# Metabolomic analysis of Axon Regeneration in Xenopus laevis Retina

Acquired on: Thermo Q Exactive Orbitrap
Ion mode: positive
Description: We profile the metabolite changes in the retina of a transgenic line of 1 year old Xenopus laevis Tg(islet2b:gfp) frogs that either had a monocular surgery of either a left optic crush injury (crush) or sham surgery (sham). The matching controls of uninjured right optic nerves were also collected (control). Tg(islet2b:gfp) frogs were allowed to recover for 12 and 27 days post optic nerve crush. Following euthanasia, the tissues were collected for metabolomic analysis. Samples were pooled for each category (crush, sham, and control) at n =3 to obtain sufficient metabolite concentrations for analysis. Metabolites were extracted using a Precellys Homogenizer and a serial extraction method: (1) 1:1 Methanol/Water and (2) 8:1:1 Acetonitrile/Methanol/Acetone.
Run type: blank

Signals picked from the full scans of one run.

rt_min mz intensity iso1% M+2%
14.16 218.1075 4.2e4 - -
14.16 330.3148 4.2e4 - -
14.16 339.1289 4.1e4 - -
14.16 348.3253 4.0e4 - -
14.16 90.9770 3.9e4 - -
14.16 116.1434 3.9e4 - -
14.16 453.2087 3.9e4 - -
14.16 214.2161 3.8e4 - -
14.16 200.2004 3.8e4 - -
14.16 201.1094 3.8e4 - -
14.16 293.0446 3.7e4 - -
14.16 158.9638 3.6e4 - -
14.21 280.0961 4.5e5 - -
14.21 144.9819 4.3e5 - -
14.24 86.0969 5.1e5 - -
14.24 102.1280 5.1e5 6 -
14.24 88.1125 3.3e5 - -
14.24 105.1106 2.3e5 - -
14.24 95.0608 1.2e5 - -
14.24 100.1124 7.8e4 - -
14.24 97.0764 7.7e4 - -
14.24 81.0453 6.7e4 - -
14.24 123.0791 5.5e4 - -
14.24 85.0765 4.3e4 - -
14.24 90.0918 3.7e4 - -
14.30 215.1251 3.0e5 15 -
14.30 86.0969 2.3e5 - -
14.30 79.9903 9.9e4 - -
14.32 298.3099 4.1e5 19 -
14.32 337.1457 3.3e5 19 -
14.32 127.1229 2.9e5 - -
14.32 111.0918 2.9e5 - -
14.32 301.0747 2.7e5 19 -
14.32 282.3150 2.7e5 18 -
14.32 305.1564 2.4e5 12 -
14.32 256.2994 2.4e5 15 -
14.32 304.2992 2.4e5 21 -
14.32 261.1304 2.3e5 11 -
14.32 300.3255 2.0e5 20 -
14.32 371.0916 1.7e5 - -
14.32 387.0864 1.6e5 24 11
14.32 271.1511 1.6e5 13 -
14.32 173.0782 1.2e5 - -
14.32 278.0667 1.2e5 - -
14.32 255.1562 8.7e4 13 -
14.32 296.2942 8.6e4 23 -
14.32 146.1174 8.2e4 - -
14.32 155.1540 8.1e4 - -
14.32 341.2656 7.9e4 21 -
14.32 259.1512 7.9e4 14 -
14.32 314.2012 7.7e4 - -
14.32 280.0868 7.1e4 - -
14.32 226.9511 6.9e4 - -
14.32 327.2500 6.9e4 15 -
14.32 245.1355 6.7e4 - -
14.32 132.1018 6.6e4 - -
14.32 315.1773 5.8e4 17 -
14.32 141.1020 5.6e4 - -
14.32 346.3098 5.6e4 - -
14.32 229.1407 5.4e4 - -
14.32 479.0948 5.3e4 29 -
14.32 355.2811 5.3e4 - -
14.32 365.1565 5.1e4 - -
14.32 329.1928 5.0e4 15 -
14.32 312.2891 4.7e4 - -
14.32 507.3284 4.7e4 - -
14.32 457.2763 4.7e4 20 -
14.32 270.2786 4.4e4 - -
14.32 174.1850 4.4e4 - -
14.32 144.1381 4.3e4 - -
14.32 213.1094 4.3e4 - -
14.32 281.0790 4.3e4 - -
14.32 449.2865 4.3e4 - -
14.32 118.1227 4.2e4 - -
14.32 116.1071 4.1e4 - -
14.32 187.0938 4.1e4 - -
14.32 280.2993 4.1e4 - -
14.32 217.0774 4.0e4 - -
14.32 321.1304 4.0e4 - -
14.32 158.1538 3.8e4 - -
14.32 318.2785 3.8e4 - -
14.32 155.1177 3.8e4 - -
14.32 641.3652 3.6e4 - -
14.32 295.0782 3.5e4 - -
14.39 102.0916 3.3e5 - -
14.39 86.0969 2.5e5 - -
14.39 83.0609 2.0e5 - -
14.43 88.1125 2.8e5 - -
14.43 105.1106 1.7e5 - -
14.43 100.1124 8.1e4 - -
14.43 97.0764 8.0e4 - -
14.43 95.0607 7.0e4 - -
14.43 81.0453 6.1e4 - -
14.43 123.0791 5.8e4 - -
14.43 90.9770 3.7e4 - -
14.43 90.0918 3.6e4 - -
14.60 102.0916 4.5e5 - -
14.60 102.1280 4.2e5 - -
14.60 86.0969 3.9e5 - -
14.60 88.1125 2.4e5 - -
14.60 301.0747 1.8e5 18 -
14.60 105.1106 1.6e5 - -
14.60 95.0608 9.4e4 - -
14.60 97.0764 9.0e4 - -
14.60 278.0666 8.4e4 35 -
14.60 100.1124 8.0e4 - -
14.60 81.0453 4.9e4 - -
14.60 123.0792 4.4e4 - -
14.73 196.2057 2.9e5 - -
14.73 342.1012 2.8e5 22 -
14.73 173.0782 2.2e5 - -
14.73 289.1406 1.5e5 12 -
14.73 278.0667 1.4e5 39 -
14.73 296.2942 1.2e5 - -
14.73 280.0869 1.1e5 - -
14.73 322.1348 1.1e5 - -
14.73 327.2499 1.0e5 - -
14.73 299.3132 1.0e5 - -
14.73 317.0486 9.7e4 15 -
14.73 226.9511 8.4e4 - -
14.73 355.2811 8.1e4 - -
14.73 250.2009 7.6e4 - -
14.73 213.1094 7.6e4 - -
14.73 217.0774 7.4e4 - -
14.73 233.0782 7.2e4 - -
14.73 295.0782 7.1e4 - -
14.73 312.2890 7.0e4 - -
14.73 277.1048 6.8e4 - -
14.73 229.1407 6.6e4 - -
14.73 187.0938 6.5e4 - -
14.73 364.3413 6.4e4 21 -
14.73 305.3026 6.2e4 - -
14.73 283.3183 5.8e4 - -
14.73 336.3101 5.7e4 - -
14.73 201.1094 5.7e4 - -
14.73 290.1663 5.7e4 - -
14.73 322.2946 5.6e4 - -
14.73 231.0989 5.3e4 - -
14.73 257.3027 5.3e4 - -
14.73 301.3289 5.3e4 - -
14.73 326.1573 5.2e4 - -
14.73 252.1882 4.8e4 - -
14.73 118.0864 4.1e4 - -
14.73 355.1513 3.9e4 - -
14.73 117.1024 3.9e4 - -
14.73 132.0031 3.7e4 - -
14.73 302.2837 3.6e4 - -
14.75 301.0746 3.2e5 18 -
14.75 341.2656 1.1e5 19 -
14.75 385.2917 3.7e4 - -
14.77 86.0969 3.0e5 - -
14.77 83.0609 2.1e5 - -
14.77 88.1125 1.8e5 - -
14.77 79.9903 1.6e5 - -
14.81 102.0916 3.3e5 - -
14.87 79.9902 4.5e5 - -
14.87 87.0922 1.6e5 - -
14.87 115.1231 1.1e5 - -
14.87 597.3390 7.1e4 - -
14.88 88.1125 4.8e5 - -
14.88 298.3099 3.9e5 - -
14.88 215.1251 3.3e5 - -
14.88 105.1106 3.2e5 - -
14.88 300.3255 2.1e5 - -
14.88 95.0608 1.7e5 - -
14.88 278.0666 1.2e5 42 -
14.88 81.0453 1.1e5 - -
14.88 296.2942 9.0e4 - -
14.88 85.0765 5.3e4 - -
14.88 101.1076 5.2e4 - -
14.88 103.1314 4.9e4 - -
14.88 99.0920 4.5e4 - -
14.88 318.2785 4.3e4 - -
14.88 385.2917 3.8e4 - -
14.88 94.0655 3.7e4 - -
14.88 685.3914 3.6e4 - -
14.88 254.2837 3.5e4 - -
14.95 113.1074 4.1e5 - -
